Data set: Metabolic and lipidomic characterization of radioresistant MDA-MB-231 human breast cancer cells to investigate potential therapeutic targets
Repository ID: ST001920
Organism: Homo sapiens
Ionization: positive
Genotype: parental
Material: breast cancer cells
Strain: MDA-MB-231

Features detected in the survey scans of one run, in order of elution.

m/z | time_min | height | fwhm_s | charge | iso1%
816.4 | 1.03 | 2.9e4 | 11 | - | -
615.0 | 1.03 | 2.4e4 | 8 | 1 | 59
615.0 | 1.03 | 2.3e4 | 8 | 1 | 63
1014.8 | 1.03 | 2.0e4 | 3 | 1 | 52
719.3 | 1.03 | 1.9e4 | 1 | - | -
1071.5 | 1.03 | 1.7e4 | 10 | - | -
608.3 | 1.03 | 2.3e4 | 1 | - | -
613.0 | 1.03 | 2.2e4 | 4 | - | -
798.3 | 1.03 | 1.9e4 | 7 | - | -
834.7 | 1.03 | 1.8e4 | 4 | - | -
773.1 | 1.03 | 1.7e4 | 17 | 1 | 65
986.6 | 1.04 | 2.3e4 | 2 | - | -
734.2 | 1.04 | 2.0e4 | 2 | - | -
640.3 | 1.04 | 1.8e4 | 8 | - | -
805.9 | 1.04 | 1.7e4 | 1 | - | -
686.1 | 1.04 | 1.5e4 | 11 | - | -
1037.6 | 1.04 | 1.5e4 | 6 | 1 | 86
610.1 | 1.04 | 3.0e4 | 9 | - | -
718.5 | 1.04 | 2.4e4 | 9 | - | -
595.7 | 1.04 | 2.3e4 | 7 | - | -
703.2 | 1.04 | 1.6e4 | 2 | - | -
687.1 | 1.04 | 1.6e4 | 8 | - | -
707.5 | 1.04 | 1.5e4 | 1 | - | -
1009.6 | 1.04 | 3.0e4 | 10 | - | -
799.6 | 1.04 | 2.0e4 | 8 | - | -
813.8 | 1.04 | 1.9e4 | 2 | - | -
730.5 | 1.04 | 1.8e4 | 1 | - | -
842.8 | 1.04 | 1.8e4 | 8 | - | -
598.2 | 1.04 | 1.6e4 | 1 | - | -
1058.2 | 1.04 | 1.5e4 | 2 | 1 | 62
825.9 | 1.04 | 1.4e4 | 3 | - | -
758.9 | 1.04 | 3.0e4 | 4 | - | -
1143.4 | 1.04 | 1.8e4 | 2 | - | -
807.4 | 1.04 | 1.6e4 | 7 | - | -
776.8 | 1.04 | 1.6e4 | 4 | - | -
768.9 | 1.04 | 1.5e4 | 2 | - | -
642.4 | 1.04 | 1.5e4 | 1 | - | -
761.1 | 1.04 | 3.0e4 | 2 | - | -
1009.1 | 1.04 | 3.0e4 | 3 | - | -
805.1 | 1.04 | 2.8e4 | 6 | - | -
